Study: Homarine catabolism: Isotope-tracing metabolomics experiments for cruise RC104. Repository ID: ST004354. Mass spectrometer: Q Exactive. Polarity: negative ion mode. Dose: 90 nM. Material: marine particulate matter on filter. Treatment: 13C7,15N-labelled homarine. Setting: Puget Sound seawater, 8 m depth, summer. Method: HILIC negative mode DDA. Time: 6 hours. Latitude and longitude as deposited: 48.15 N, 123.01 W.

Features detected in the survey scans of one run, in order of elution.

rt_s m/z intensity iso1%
931 211.2785 5.5e4 -
931 160.9532 1.3e4 -
933 237.1238 1.7e4 -
934 354.8595 1.5e4 -
934 158.9553 1.4e4 -
934 356.8239 1.4e4 -
935 234.9226 3.3e4 -
935 192.9092 3.2e4 -
935 250.9003 1.6e4 -
935 157.0103 1.5e4 -
935 177.9324 1.5e4 -
937 210.9073 6.8e4 18
937 212.1241 1.3e4 -
938 145.0508 1.0e5 -
938 150.9583 2.8e4 -
938 254.9183 1.6e4 -
939 137.9397 4.4e4 -
939 128.9667 3.6e4 -
939 212.0252 1.7e4 -
939 253.9215 1.3e4 -
939 160.8916 1.2e4 -
941 176.9316 7.2e4 -
941 194.9267 2.9e4 -
941 240.8703 2.3e4 -
941 125.8990 2.1e4 -
943 268.8984 3.0e4 -
944 131.0351 6.2e4 -
944 61.0255 1.4e4 -
944 211.0664 1.4e4 -
944 386.0330 1.3e4 -
946 242.9039 2.2e4 -
946 106.9424 1.4e4 -
947 206.1621 1.5e4 -
948 162.8924 1.9e4 -
948 236.9199 1.5e4 -
948 170.9418 1.4e4 -
950 61.0166 2.5e4 -
950 158.9335 2.1e4 -
951 292.9133 2.0e4 -
954 121.0507 1.1e5 -
954 130.0398 1.0e5 -
954 61.0007 9.9e4 -
954 133.0507 8.6e4 -
954 118.0398 8.4e4 -
954 159.0665 7.5e4 -
954 147.0665 6.7e4 -
954 171.0666 5.7e4 -
954 186.0776 5.1e4 -
954 108.0190 5.1e4 -
954 149.0458 4.6e4 -
954 90.0084 4.3e4 -
954 172.0618 4.2e4 -
954 146.0712 3.6e4 -
954 187.0617 3.5e4 -
954 252.9207 3.3e4 -
954 133.0395 3.3e4 -
954 119.0602 2.5e4 -
954 150.0298 2.3e4 -
954 174.0663 1.8e4 -
954 154.0611 1.5e4 -
955 61.1149 7.9e4 -
955 226.8850 2.1e4 -
956 276.8796 2.2e4 -
956 308.8909 2.0e4 -
956 184.0065 1.2e4 -
958 116.0241 3.4e4 -
958 134.0712 3.1e4 -
958 173.0459 2.7e4 -
958 101.0343 2.3e4 -
958 67.0288 1.4e4 -
959 121.0281 2.6e4 -
961 280.8846 1.2e4 -
962 61.0004 1.0e5 -
962 200.0933 1.5e4 -
962 185.0824 1.4e4 -
962 149.0539 1.2e4 -
963 61.0361 3.4e4 -
963 254.9183 1.6e4 -
963 63.9912 1.4e4 -
964 137.0344 4.1e4 -
964 189.0773 3.9e4 -
964 198.0778 3.1e4 -
964 94.0033 2.7e4 -
964 89.0131 2.6e4 -
964 133.0588 2.5e4 -
964 161.0822 2.3e4 -
964 92.0321 2.0e4 -
964 201.0774 2.0e4 -
964 61.0364 1.6e4 -
964 76.0027 1.5e4 -
964 151.0614 1.3e4 -
964 158.0461 1.2e4 -
966 212.8741 4.8e4 -
966 212.0176 3.4e4 -
966 92.9585 1.4e4 -
967 61.1150 7.8e4 -
967 166.0533 5.1e4 -
967 211.2790 4.6e4 -
967 245.9134 1.2e4 -
968 68.0128 1.0e5 -
